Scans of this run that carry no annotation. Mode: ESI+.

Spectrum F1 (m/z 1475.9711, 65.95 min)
95.0844,7%
109.0999,5%
121.0996,3%
123.1154,3%
176.9900,3%
195.0004,3%
256.9553,12%
263.2336,5%
265.2493,5%
274.9654,100%
599.4963,3%
601.5107,78%
875.4698,4%

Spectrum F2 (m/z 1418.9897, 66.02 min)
694.9074,19%
806.4603,35%
996.5953,60%
1019.8043,22%
1075.4576,9%
1130.9530,16%
1154.7939,31%
1201.7952,12%
1306.4363,49%
1358.7267,17%
1363.1395,15%
1385.9646,14%
1389.6753,14%
1401.1566,100%

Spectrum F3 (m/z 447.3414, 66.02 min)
104.9661,3%
116.0746,3%
149.0214,100%
194.9481,4%
275.8005,3%

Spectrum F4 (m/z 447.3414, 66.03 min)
85.0797,11%
141.1626,41%
166.9792,4%
289.1017,100%
307.2760,33%
387.3980,6%
405.4476,11%
429.4537,35%
431.2006,13%
434.8885,3%
438.8451,8%

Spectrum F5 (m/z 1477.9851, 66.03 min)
95.0844,8%
109.0995,4%
176.9904,4%
256.9548,9%
263.2336,4%
265.2478,3%
274.9654,100%
275.9686,7%
276.9706,4%
601.5103,27%
602.5140,37%
603.5168,18%

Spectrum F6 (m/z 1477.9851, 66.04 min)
601.5451,28%
602.5670,29%
603.5629,10%
857.4501,3%
858.6146,4%
873.4896,5%
874.5791,6%
875.5398,73%
876.5031,100%
877.4662,37%
878.4534,6%

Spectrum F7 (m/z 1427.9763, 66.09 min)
456.2166,44%
697.8449,38%
774.4011,39%
822.5514,46%
850.5984,17%
877.7069,25%
1171.8949,30%
1234.2916,100%
1241.0715,44%
1313.4071,49%
1364.9146,29%
1367.7850,24%
1388.0563,25%
1409.8629,95%

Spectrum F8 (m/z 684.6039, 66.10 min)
95.0844,100%
97.1001,17%
109.0999,74%
123.1152,24%
137.1308,14%
155.1407,15%
183.1716,36%
211.2024,12%
341.0136,17%
359.0238,18%
411.3415,27%
439.3723,48%
467.4029,69%
495.4339,19%

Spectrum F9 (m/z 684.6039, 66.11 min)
411.3100,32%
429.0760,14%
430.0678,4%
439.3760,77%
467.4225,100%
495.4697,53%
523.5054,17%
666.6871,13%

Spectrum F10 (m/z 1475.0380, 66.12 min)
599.6302,33%
600.6689,29%
601.7538,40%
602.5768,25%
855.5740,10%
871.6187,13%
873.5503,83%
874.5304,60%
875.5327,100%
876.6057,76%
877.7532,10%
880.5409,9%
899.6583,17%
900.5543,20%

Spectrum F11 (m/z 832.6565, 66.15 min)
184.0708,100%
185.0744,13%
186.0750,11%
691.6414,10%

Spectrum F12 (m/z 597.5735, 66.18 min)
208.7848,30%
237.1844,24%
313.7264,23%
343.0917,35%
366.2675,50%
402.3741,28%
418.2838,42%
535.9330,72%
542.4780,78%
551.3073,88%
553.6556,45%
556.4374,30%
569.5878,82%
579.4031,100%

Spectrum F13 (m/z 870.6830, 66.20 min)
184.0449,100%
492.4759,4%
588.5522,4%
606.4495,3%
853.9995,4%

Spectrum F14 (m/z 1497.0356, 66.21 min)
721.7580,19%
748.6743,38%
777.7706,23%
877.5516,21%
879.6614,81%
895.5714,21%
896.3066,19%
897.4719,100%
899.5699,21%
903.0734,16%
904.9957,15%
1377.8402,15%
1438.4117,17%
1479.1083,20%

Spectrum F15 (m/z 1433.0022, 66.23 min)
611.6144,100%
800.6678,40%
815.8425,29%
876.8589,32%
1007.8799,38%
1062.9260,27%
1121.0430,57%
1145.9862,27%
1161.5656,33%
1205.3337,57%
1265.1617,26%
1270.9998,82%
1275.8920,28%
1415.2880,99%

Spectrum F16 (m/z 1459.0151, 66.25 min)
575.3854,34%
631.5221,30%
637.7935,39%
752.3411,39%
781.5157,43%
789.9299,38%
880.6158,55%
885.5308,42%
891.8516,34%
1011.0688,36%
1428.3239,81%
1439.9141,86%
1441.4233,100%
1442.1042,35%

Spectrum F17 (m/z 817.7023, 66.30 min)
184.0025,100%
185.1144,15%
561.5419,4%
676.7854,5%
693.7069,10%
694.6285,4%
719.7960,3%
758.7426,6%
799.8910,16%
801.9142,4%

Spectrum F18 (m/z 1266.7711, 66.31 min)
597.0156,28%
660.6136,32%
673.6270,32%
824.6116,27%
849.7491,36%
948.5485,30%
1084.8191,43%
1173.0776,49%
1180.4071,50%
1204.8105,88%
1208.0825,32%
1211.9922,100%
1236.1736,34%
1250.1849,75%

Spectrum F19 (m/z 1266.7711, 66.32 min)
641.3516,14%
704.2925,10%
900.6761,14%
1005.1343,12%
1105.9751,17%
1164.2432,15%
1187.2468,10%
1203.6974,10%
1210.8696,100%
1223.1538,14%
1229.8994,10%
1248.4536,25%
1249.4275,29%
1266.7690,50%

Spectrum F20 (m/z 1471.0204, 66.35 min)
547.2124,22%
586.3741,14%
599.6349,22%
643.1992,38%
881.1667,29%
900.7029,13%
1335.6383,59%
1386.5109,14%
1435.2307,92%
1450.9691,40%
1469.0059,100%

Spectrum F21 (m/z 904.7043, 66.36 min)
184.0287,100%
592.6186,10%
721.7605,3%
763.7263,37%
844.7352,8%
845.7924,12%
861.8340,6%

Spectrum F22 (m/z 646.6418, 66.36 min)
252.2653,14%
264.2651,100%
266.2806,10%
278.2806,84%
282.2753,19%
292.2960,11%
296.2910,17%

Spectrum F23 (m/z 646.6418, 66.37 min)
264.2601,37%
278.2490,28%
292.2797,4%
296.2985,3%
441.2977,14%
591.4391,4%
616.7006,15%
628.6794,100%

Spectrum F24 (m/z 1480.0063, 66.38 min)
601.5375,16%
602.5566,31%
603.5809,31%
604.5499,23%
859.5739,6%
874.5023,5%
875.5731,34%
876.5254,61%
877.5156,100%
878.6162,62%
879.5865,29%
880.6132,12%
891.5927,7%
1461.7919,6%

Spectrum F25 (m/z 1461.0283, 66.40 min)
587.5508,55%
601.6472,56%
602.6055,63%
859.5498,89%
860.5201,44%
867.5056,41%
871.5477,46%
874.5295,100%
885.6095,86%
897.6279,47%
1375.9781,53%
1402.1641,75%
1442.4128,84%
1443.1505,77%

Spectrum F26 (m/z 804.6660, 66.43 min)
183.9825,100%
185.0092,25%
186.0657,7%
745.4926,4%

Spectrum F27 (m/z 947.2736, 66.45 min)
492.4041,30%
520.7708,39%
549.4281,19%
593.5913,28%
598.5433,30%
859.4614,19%
865.7194,25%
885.6934,22%
887.9703,42%
888.7611,68%
904.6945,34%
925.2518,21%
930.0481,100%
931.0131,60%

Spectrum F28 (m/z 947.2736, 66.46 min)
426.3933,20%
441.4425,16%
453.3326,20%
518.4553,16%
627.5168,16%
666.9064,16%
695.3916,20%
704.7118,20%
832.8418,17%
886.6720,46%
887.6653,31%
903.6797,20%
928.8013,100%
929.6737,86%

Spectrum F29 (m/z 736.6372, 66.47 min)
183.9936,6%
437.3537,87%
439.3985,47%
463.3623,4%
465.3851,100%
491.4343,26%
493.4561,7%
519.4501,12%
547.5018,53%
575.5157,95%
701.5969,12%
718.8220,6%
719.6422,35%

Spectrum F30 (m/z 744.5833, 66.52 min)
184.0021,100%
504.4240,3%
603.5704,65%
684.6199,13%
685.5276,7%
686.6156,3%
725.7638,5%
726.6245,10%

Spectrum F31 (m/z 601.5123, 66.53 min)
91.0532,11%
93.0689,30%
95.0845,100%
97.1001,28%
107.0843,28%
109.0999,56%
119.0841,10%
121.0997,41%
123.1154,27%
133.0995,14%
135.1151,36%
137.1307,10%
149.1305,17%
163.1460,9%

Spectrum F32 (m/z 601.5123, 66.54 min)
133.1373,10%
135.1093,16%
149.1294,15%
163.1688,10%
177.1156,12%
263.2746,63%
265.3045,71%
301.3060,9%
319.3320,100%
321.3384,36%
527.6152,49%
545.5289,21%
557.2253,10%
583.5554,13%

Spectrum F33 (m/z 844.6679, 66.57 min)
184.0498,100%
591.3463,5%
599.6404,5%
601.5229,4%
606.5908,3%
647.9360,4%
661.3498,9%
698.6840,4%
785.6836,12%
812.9625,5%
826.8101,9%

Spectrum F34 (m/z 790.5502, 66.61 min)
184.0223,97%
185.2039,14%
552.8998,9%
580.7842,8%
605.7858,100%
649.6255,30%
676.7305,8%
727.0724,10%
731.7235,54%
732.5729,10%
747.7250,12%
773.5306,12%
777.2527,9%
781.1727,8%

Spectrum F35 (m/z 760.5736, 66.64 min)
184.0220,100%

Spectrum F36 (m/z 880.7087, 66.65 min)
184.0119,100%
185.0707,14%
186.1218,3%
592.6352,5%
697.5302,4%
739.7477,65%
821.7654,22%
837.6833,3%
862.9304,4%

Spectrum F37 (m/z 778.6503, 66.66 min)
183.9730,100%
184.9848,31%
186.0683,10%
392.2729,7%
654.7018,12%
743.6986,6%
760.6737,5%

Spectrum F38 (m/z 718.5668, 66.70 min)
183.9942,100%
577.5625,19%
593.4406,3%
700.7338,18%
701.5708,5%

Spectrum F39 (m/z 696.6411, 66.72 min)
95.0845,4%
97.1001,3%
133.0841,5%
184.0696,3%
294.3119,24%
300.2853,4%
311.2902,72%
312.3216,28%
313.2694,4%
384.3795,8%
423.3760,6%
660.6572,9%
678.6671,100%
696.6413,6%

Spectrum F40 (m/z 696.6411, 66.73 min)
311.3542,16%
313.2587,29%
423.3736,35%
660.9506,5%
661.6564,35%
678.7431,100%
679.6151,39%

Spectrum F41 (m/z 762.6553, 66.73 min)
95.0845,4%
109.0999,3%
127.1102,3%
184.0710,100%
185.0745,9%
186.0752,4%
463.3724,14%
465.3880,18%
491.4031,5%
573.4804,4%
601.5112,11%

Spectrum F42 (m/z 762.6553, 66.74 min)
184.0573,64%
367.1533,50%
454.3216,40%
491.5260,39%
505.4397,31%
560.3470,32%
577.7617,32%
665.4436,34%
719.6628,31%
724.7800,34%
744.0576,100%
744.7750,68%
753.6472,59%
760.2704,62%

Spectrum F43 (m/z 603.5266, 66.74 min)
93.0689,10%
95.0845,53%
97.1001,26%
107.0843,11%
109.1000,35%
111.1156,15%
121.0998,35%
123.1154,16%
135.1152,34%
149.1306,19%
163.1461,9%
247.2390,16%
265.2495,40%
603.5262,100%

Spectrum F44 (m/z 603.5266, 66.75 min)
151.1385,6%
163.1506,5%
165.1193,5%
191.1204,4%
237.2714,5%
247.2260,12%
263.2446,6%
265.1865,100%
266.2307,13%
267.1958,4%
321.2697,41%
339.2506,8%
529.5206,32%
547.6050,15%

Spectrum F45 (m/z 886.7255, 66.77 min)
184.0398,100%
369.1940,24%
574.3748,33%
616.5261,30%
668.0596,24%
730.8716,31%
827.6515,95%
829.0470,26%
841.1146,27%
843.6659,61%
859.1357,47%
867.8667,82%
869.0449,62%
870.7828,24%

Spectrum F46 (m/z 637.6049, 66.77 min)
95.0844,51%
97.1000,100%
109.0999,43%
111.1155,57%
123.1153,27%
125.1308,17%
137.1307,14%
221.2232,7%
239.2335,42%
257.2439,20%
297.2749,7%
313.2695,84%
395.3455,7%
581.2347,12%

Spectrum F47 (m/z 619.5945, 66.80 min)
95.0844,30%
97.1000,100%
109.0999,24%
111.1155,56%
121.0996,7%
123.1152,13%
125.1308,15%
135.1150,7%
137.1308,6%
239.2336,7%
297.2749,6%
321.3096,4%
363.3578,4%
619.5934,26%

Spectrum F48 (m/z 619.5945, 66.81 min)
135.1183,8%
137.0911,5%
179.1673,4%
205.1832,3%
219.1987,4%
247.2878,6%
263.2690,6%
281.3323,9%
297.2143,6%
345.4062,54%
363.3724,100%
379.4684,4%
391.4147,3%
601.6348,3%

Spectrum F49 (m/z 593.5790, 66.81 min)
95.0844,100%
97.1001,64%
99.1156,22%
109.0999,84%
111.1157,27%
113.1312,19%
123.1154,33%
137.1303,20%
239.2334,34%
257.2442,17%
297.2747,32%
310.3059,45%
327.3324,16%
593.5774,75%

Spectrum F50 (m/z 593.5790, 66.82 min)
141.1098,27%
155.1622,26%
169.1197,42%
183.2314,32%
197.1935,30%
211.2585,31%
225.1803,36%
239.2245,25%
281.3426,88%
297.2692,40%
309.3040,44%
319.3364,44%
337.3038,100%
593.5834,56%

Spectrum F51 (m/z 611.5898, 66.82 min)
225.2790,6%
369.2094,12%
420.1073,13%
506.2084,6%
509.3799,24%
512.2841,4%
553.8667,8%
555.2181,15%
558.3795,13%
563.4438,6%
593.6376,100%
595.5708,5%
608.3809,11%

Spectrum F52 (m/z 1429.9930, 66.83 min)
503.5066,85%
593.6766,41%
628.9291,46%
791.7511,50%
823.6884,53%
850.5066,93%
853.6453,100%
880.1914,96%
880.9426,74%
1081.9550,42%
1368.5564,61%
1371.9006,72%
1384.5482,81%
1412.2260,57%

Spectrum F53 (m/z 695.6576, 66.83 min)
309.3772,6%
311.3487,100%
312.2086,6%
325.3494,5%
339.3187,11%
455.4508,6%
510.4319,5%
516.1979,8%
636.4075,7%
637.6645,5%
672.9634,6%
677.4792,5%
678.6370,20%
679.3834,10%

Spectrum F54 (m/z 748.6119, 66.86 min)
183.9778,100%
185.0590,16%
364.2793,4%
621.8016,3%

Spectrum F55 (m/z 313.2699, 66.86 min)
95.0845,20%
97.1001,7%
103.0742,3%
109.0999,13%
111.1154,2%
117.0897,1%
123.1154,7%
137.1308,3%
151.1460,1%
165.1615,1%
221.2235,1%
239.2337,5%
257.2441,16%
313.2698,100%

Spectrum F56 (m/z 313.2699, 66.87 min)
83.1037,12%
109.0521,19%
111.1339,5%
123.0648,16%
125.1645,6%
137.1286,11%
139.1692,4%
151.1635,6%
221.2528,10%
239.2318,92%
257.2326,100%

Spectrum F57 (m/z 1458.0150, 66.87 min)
775.8872,21%
837.5319,25%
875.7075,24%
879.8745,21%
881.4569,33%
896.6382,26%
897.4937,27%
934.9010,29%
1004.8619,24%
1172.8541,47%
1203.9601,29%
1333.2539,25%
1439.6167,100%
1440.3966,35%

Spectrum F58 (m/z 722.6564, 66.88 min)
184.0349,28%
185.0188,10%
311.2526,7%
339.3119,36%
341.3491,10%
423.4442,64%
449.7375,6%
599.6008,23%
663.3721,9%
687.6627,100%
691.1150,8%
705.0010,21%
705.6520,92%
706.6072,42%

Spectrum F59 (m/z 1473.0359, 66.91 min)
592.3544,36%
640.7925,41%
854.5308,49%
871.4901,42%
873.6902,100%
879.5983,65%
1147.3031,29%
1202.2329,47%
1391.2194,36%
1402.1450,30%
1407.4785,44%
1429.3043,27%
1435.2708,51%
1473.0201,81%

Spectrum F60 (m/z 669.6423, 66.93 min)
283.2927,10%
311.1867,17%
313.3450,5%
314.3252,5%
555.5375,5%
582.4928,5%
609.8403,8%
610.7316,5%
611.4130,4%
613.2665,5%
628.4434,6%
651.7015,100%
652.5905,34%
660.6245,8%

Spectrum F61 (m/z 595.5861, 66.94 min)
95.0844,51%
96.0877,19%
97.1000,36%
99.1156,20%
109.0999,39%
111.1157,13%
113.1310,15%
123.1150,23%
239.2330,23%
240.2374,24%
298.2772,25%
316.8976,35%
400.9915,64%
595.5852,100%

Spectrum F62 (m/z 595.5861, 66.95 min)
113.1517,23%
127.0953,22%
155.1376,54%
169.0785,57%
170.2159,32%
183.1819,26%
198.2191,22%
239.2570,26%
281.2917,39%
282.3459,76%
297.2708,39%
298.2205,41%
320.3792,43%
338.3919,100%

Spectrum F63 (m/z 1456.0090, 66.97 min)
578.7550,37%
834.9279,42%
850.5176,44%
851.6912,42%
853.2816,51%
854.8407,51%
878.5555,100%
879.6752,80%
881.5123,55%
985.9205,50%
1156.3257,39%
1378.3409,36%
1397.1616,39%
1439.0677,47%

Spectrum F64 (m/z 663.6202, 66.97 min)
95.0844,7%
97.1001,13%
109.0998,4%
111.1157,9%
265.2495,6%
339.2841,8%
439.1996,4%
495.2592,67%
551.3204,100%
607.3821,49%
663.6158,19%

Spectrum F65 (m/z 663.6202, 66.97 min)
339.3194,7%
395.4079,4%
551.5001,13%
607.4601,100%
608.5452,12%
645.6670,40%

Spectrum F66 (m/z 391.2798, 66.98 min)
123.0513,66%
129.0785,19%
149.1499,23%
195.1798,95%
209.0315,17%
217.1844,19%
293.2702,66%
315.2250,49%
331.2795,58%
360.0613,50%
373.3748,100%
374.3518,23%

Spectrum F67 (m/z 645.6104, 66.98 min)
95.0844,48%
97.1000,100%
107.0843,6%
109.0999,37%
111.1155,55%
121.0996,14%
123.1153,20%
125.1309,13%
135.1151,13%
137.1307,9%
149.1306,8%
151.1460,6%
265.2488,5%
645.6071,21%

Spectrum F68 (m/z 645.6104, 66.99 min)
149.0280,9%
177.1257,8%
219.1599,8%
233.2010,8%
247.2826,9%
289.2166,12%
307.3318,18%
345.2939,46%
363.3650,95%
371.4427,16%
373.3549,12%
389.3897,100%
391.4019,26%
627.6392,28%

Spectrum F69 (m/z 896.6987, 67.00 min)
184.0733,100%
306.0360,17%
492.4817,38%
599.3636,14%
615.2921,30%
698.6420,14%
771.6794,17%
809.6941,16%
836.6924,16%
837.8175,72%
838.9148,17%
853.7230,28%
877.9941,29%
878.9625,54%

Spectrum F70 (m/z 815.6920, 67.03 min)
183.9563,100%
392.2494,6%
461.2418,5%
797.7209,31%

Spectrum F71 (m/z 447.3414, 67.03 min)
85.0833,11%
99.0360,29%
141.1836,59%
289.2259,100%
307.2333,34%
309.2953,11%
319.2525,19%
347.4173,23%
351.3745,21%
391.2406,13%
404.6880,16%
405.3317,27%
429.4296,40%
431.3553,31%

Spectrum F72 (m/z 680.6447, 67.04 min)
268.2790,6%
311.3576,7%
312.3507,5%
315.2487,5%
325.3763,5%
398.3549,4%
621.3844,5%
623.3596,6%
624.4017,9%
625.7256,4%
652.5457,5%
662.6479,100%
663.5811,42%
664.4009,4%

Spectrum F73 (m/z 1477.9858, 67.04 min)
95.0844,8%
109.0998,4%
121.0996,4%
123.1151,3%
135.1151,4%
176.9899,3%
256.9551,11%
265.2490,8%
274.9654,100%
601.5107,38%
602.5157,3%
603.5258,40%

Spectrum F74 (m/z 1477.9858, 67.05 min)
601.6006,37%
602.6165,7%
603.5956,31%
857.5659,5%
859.6415,4%
875.5565,100%
876.5692,20%
877.5468,87%

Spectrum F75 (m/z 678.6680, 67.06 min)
660.6896,100%
661.5067,29%
662.3718,5%

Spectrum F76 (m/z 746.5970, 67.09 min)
184.0418,100%
463.1898,20%
476.2439,23%
480.6934,23%
558.4374,12%
566.5016,12%
612.7215,11%
641.4057,15%
686.6796,13%
689.3999,15%
718.9341,11%
727.7715,31%
728.7507,11%
729.8615,16%

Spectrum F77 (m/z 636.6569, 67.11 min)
268.2962,100%
286.3067,24%
368.3837,26%
618.6461,69%
636.6559,8%

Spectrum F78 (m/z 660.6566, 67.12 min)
95.0844,4%
252.2654,13%
253.2688,8%
264.2653,100%
265.2687,65%
280.2964,4%
281.3002,4%
282.2756,21%
283.2790,13%
292.2961,31%
293.2997,26%
310.3066,7%
311.3102,5%
643.6500,4%

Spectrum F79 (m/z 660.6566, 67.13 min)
264.2287,30%
265.2092,21%
282.2288,3%
293.2411,8%
631.6965,14%
642.8069,5%
643.6986,100%

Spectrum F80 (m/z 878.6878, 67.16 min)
184.0069,100%
592.6273,6%
737.7391,9%
818.7339,12%
819.6552,37%
835.7985,12%

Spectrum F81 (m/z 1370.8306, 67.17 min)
701.4353,27%
822.6058,26%
859.7831,36%
900.7261,28%
1039.5803,30%
1191.6206,28%
1276.9117,35%
1285.0382,100%
1310.5623,27%
1312.2158,93%
1317.6693,28%
1335.8948,45%
1353.0248,42%
1355.0050,54%

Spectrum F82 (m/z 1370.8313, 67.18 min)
645.7107,27%
809.5905,27%
810.8743,31%
825.5471,26%
869.8937,26%
891.6033,27%
938.6349,29%
1012.4071,26%
1283.7509,39%
1311.2693,37%
1334.4294,26%
1352.4429,100%
1353.3251,49%
1354.2374,37%

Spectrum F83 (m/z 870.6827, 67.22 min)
183.9929,100%
492.4705,7%
746.7827,4%
811.6593,4%
851.7446,5%
852.8523,5%
853.9281,4%

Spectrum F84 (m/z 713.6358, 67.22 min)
95.0844,31%
97.1000,20%
109.1000,20%
121.0998,18%
123.1155,13%
133.0994,15%
175.1458,16%
189.1613,21%
203.1765,38%
259.2387,16%
269.2229,39%
287.2332,78%
313.2488,22%
713.6337,100%

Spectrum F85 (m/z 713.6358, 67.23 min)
269.1953,10%
287.1840,30%
361.2325,11%
363.2658,17%
387.2643,7%
389.2939,7%
467.4384,7%
468.4247,9%
496.4823,8%
621.5835,12%
639.6565,7%
655.6166,7%
695.6412,100%
696.5459,12%

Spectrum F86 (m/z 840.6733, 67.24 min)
184.0708,100%
207.9953,3%
339.2853,4%
367.3161,5%
449.3930,11%
451.4082,10%

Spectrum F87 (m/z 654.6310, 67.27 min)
297.1980,14%
341.2731,12%
397.3200,12%
419.4513,11%
447.1921,11%
483.2638,13%
569.6196,14%
596.3906,17%
599.6965,17%
619.6971,32%
636.6281,100%
637.5851,78%
638.5091,25%
646.3683,10%

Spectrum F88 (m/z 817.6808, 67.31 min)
184.0239,100%
185.0074,14%
583.3508,8%
619.2944,5%
633.9106,6%
671.6016,12%
693.6564,18%
724.1064,6%
731.6925,4%
758.6428,24%
784.0125,7%
792.8586,7%
799.9525,14%
801.7755,8%

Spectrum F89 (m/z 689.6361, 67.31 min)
95.0845,66%
97.1001,44%
107.0843,10%
109.0999,51%
111.1156,30%
121.0997,26%
123.1154,28%
135.1152,25%
137.1308,16%
149.1307,12%
265.2491,14%
597.5884,18%
615.5987,14%
689.6346,100%

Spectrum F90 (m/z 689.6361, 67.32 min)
265.2615,5%
337.2200,13%
339.3776,3%
597.6448,16%
615.6631,12%
671.6781,100%
672.6360,5%

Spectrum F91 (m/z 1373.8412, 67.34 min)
754.7639,35%
840.0305,29%
926.2976,43%
1067.7549,71%
1076.9407,28%
1098.0847,38%
1161.0149,36%
1162.9170,42%
1214.8391,32%
1231.7799,46%
1278.9928,100%
1342.4126,28%
1355.1548,48%
1356.1476,89%

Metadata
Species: Homo sapiens
MS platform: LTQ Orbitrap Velos
Study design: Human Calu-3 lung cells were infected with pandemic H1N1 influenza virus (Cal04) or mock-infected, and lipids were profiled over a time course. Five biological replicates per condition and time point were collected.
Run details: time: 7 h; method: lipidomics LC-MS/MS, positive mode, C18 column, LTQ Orbitrap Velos; extract: MPLEx chloroform/methanol, organic phase (lipids); material: cultured lung cells, lipid extract; strain: Calu-3; treatment: mock infection
Title: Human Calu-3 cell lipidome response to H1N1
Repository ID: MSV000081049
